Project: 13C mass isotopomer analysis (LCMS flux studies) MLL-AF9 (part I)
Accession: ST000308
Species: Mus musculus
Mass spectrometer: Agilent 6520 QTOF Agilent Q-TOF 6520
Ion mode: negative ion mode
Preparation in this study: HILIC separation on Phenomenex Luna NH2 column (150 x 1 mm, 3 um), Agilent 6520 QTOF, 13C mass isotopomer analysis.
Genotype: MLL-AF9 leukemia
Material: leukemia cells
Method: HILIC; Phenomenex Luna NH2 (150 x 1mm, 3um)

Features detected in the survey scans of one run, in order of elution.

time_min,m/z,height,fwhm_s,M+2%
16.39,195.905,1.4e3,12,-
16.39,450.831,1.3e3,11,-
16.39,176.892,1.3e3,11,-
16.41,158.924,1.6e3,14,-
16.41,234.006,1.5e3,6,-
16.41,171.137,1.2e3,45,-
16.44,255.230,2.5e3,17,-
16.46,996.278,1.9e3,11,-
16.46,995.681,1.9e3,9,-
16.48,832.231,4.9e3,7,-
16.48,832.569,3.4e3,8,-
16.48,825.739,2.7e3,7,-
16.48,999.077,2.7e3,9,-
16.48,708.058,1.8e3,7,-
16.48,998.879,1.7e3,8,-
16.48,519.171,1.4e3,10,-
16.48,713.204,1.3e3,3,-
16.48,713.346,1.3e3,6,-
16.48,784.717,1.3e3,10,-
16.49,991.088,5.9e3,9,-
16.49,832.068,4.7e3,8,-
16.49,999.278,3.0e3,8,-
16.49,999.480,2.7e3,9,-
16.49,995.884,2.6e3,9,-
16.49,831.903,2.0e3,9,-
16.49,707.915,1.6e3,9,-
16.49,996.480,1.3e3,6,-
16.51,998.870,2.0e3,7,-
16.51,708.210,1.5e3,7,-
16.53,154.939,4.3e3,14,-
16.53,291.081,1.9e3,13,-
16.53,374.151,1.7e3,11,-
16.53,344.109,1.4e3,10,-
16.54,175.044,3.9e3,10,-
16.58,346.118,2.5e3,8,-
16.58,170.895,1.7e3,35,-
16.58,304.075,1.4e3,5,-
16.59,275.088,6.0e3,10,-
16.59,243.062,3.0e3,7,-
16.59,119.034,2.0e3,34,-
